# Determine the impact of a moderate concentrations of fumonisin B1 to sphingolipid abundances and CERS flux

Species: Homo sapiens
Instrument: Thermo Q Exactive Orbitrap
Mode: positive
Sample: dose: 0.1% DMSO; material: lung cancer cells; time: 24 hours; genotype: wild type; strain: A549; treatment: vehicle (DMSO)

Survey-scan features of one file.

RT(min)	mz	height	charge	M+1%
14.03	919.698	2.7e5	-	-
14.03	780.782	2.2e5	1	42
14.03	845.740	2.0e5	1	49
14.03	674.633	1.9e5	-	-
14.04	830.721	1.3e6	-	-
14.04	856.725	7.8e5	1	67
14.04	652.654	4.9e5	1	46
14.04	861.734	2.8e5	1	40
14.05	880.714	5.8e5	1	53
14.05	1388.963	5.7e5	1	81
14.05	851.699	4.4e5	1	55
14.05	1393.918	2.4e5	1	95
14.05	945.712	2.3e5	-	-
14.06	618.619	1.0e6	1	50
14.06	620.626	8.4e5	1	42
14.06	660.617	5.6e5	-	-
14.06	638.637	4.8e5	1	41
14.06	878.666	4.7e5	1	52
14.06	918.695	3.9e5	-	-
14.07	636.630	5.7e5	1	50
14.07	658.612	4.2e5	1	53
14.07	916.678	1.9e5	1	67
14.07	1371.936	1.8e5	-	-
14.08	894.697	1.2e6	1	59
14.09	666.604	8.8e5	1	41
14.09	631.567	5.1e5	1	47
14.10	671.560	5.1e5	1	44
14.10	682.641	1.9e5	-	-
14.11	716.620	3.3e5	1	55
14.12	832.682	1.7e5	-	-
14.13	664.653	2.7e5	1	49
14.13	637.624	2.7e5	1	40
14.13	662.645	1.8e5	-	-
14.14	644.635	2.4e5	1	64
14.15	680.634	1.7e6	1	48
14.15	646.642	3.5e5	1	47
14.15	686.634	2.3e5	1	36
14.16	1328.288	2.5e5	-	-
14.17	942.694	3.3e5	1	65
14.17	816.650	1.8e5	1	64
14.17	846.294	5.4e5	1	74
14.18	1326.281	5.5e5	1	95
14.18	818.656	2.1e5	1	50
14.19	786.639	5.3e5	1	52
14.19	778.802	2.6e5	1	52
14.19	1331.237	2.1e5	1	91
14.20	783.758	2.2e5	1	46
14.21	371.359	3.2e5	-	-
14.25	1319.238	9.1e5	-	-
14.25	858.696	5.7e5	1	58
14.25	1321.245	4.7e5	1	38
14.25	805.689	2.0e5	-	-
14.26	1414.978	5.5e5	1	83
14.26	1419.933	2.4e5	1	96
14.27	1324.193	4.1e5	1	87
14.27	689.564	3.3e5	-	-
14.27	946.728	3.0e5	1	55
14.27	992.772	2.2e5	1	60
14.28	1320.241	9.2e5	-	-
14.28	804.686	3.6e5	-	-
14.29	840.730	2.8e5	1	61
14.29	812.655	2.3e5	1	44
14.29	829.689	1.9e5	-	-
14.30	690.568	1.8e5	-	-
14.30	842.737	3.7e5	-	-
14.30	864.719	3.0e5	1	52
14.31	828.686	3.5e5	-	-
14.31	862.713	2.2e5	1	69
14.35	1370.921	2.2e5	1	44
14.37	1364.962	5.0e5	1	79
14.37	1590.442	2.4e5	-	-
14.37	1347.936	1.6e5	1	86
14.37	884.712	7.4e5	1	53
14.37	1591.444	4.5e5	1	103
14.37	1369.918	2.5e5	-	-
14.37	906.694	1.6e5	-	-
14.39	1402.978	1.6e5	1	79
14.40	854.701	2.5e5	1	73
14.40	897.634	2.0e5	1	58
14.41	558.559	2.0e5	1	39
14.42	968.772	4.5e5	1	78
14.44	852.683	1.7e5	1	50
14.44	830.701	8.9e5	1	56
14.44	664.651	2.3e5	-	-
14.45	662.645	1.9e5	1	58
14.47	868.723	1.5e5	-	-
14.48	1445.948	2.0e5	1	64
14.48	1325.235	1.6e5	1	99
14.50	1440.993	3.8e5	1	113
14.50	806.724	1.8e5	1	56
14.50	1439.896	1.6e5	-	-
14.50	603.627	1.5e5	-	-
14.51	614.624	4.8e5	1	49
14.51	1324.272	4.7e5	1	88
14.51	690.608	4.2e5	1	49
14.51	912.803	4.0e5	1	60
14.51	908.712	2.1e5	1	59
14.51	1502.438	1.7e5	1	56
14.51	1302.290	1.7e5	1	110
14.51	344.226	1.5e5	-	-
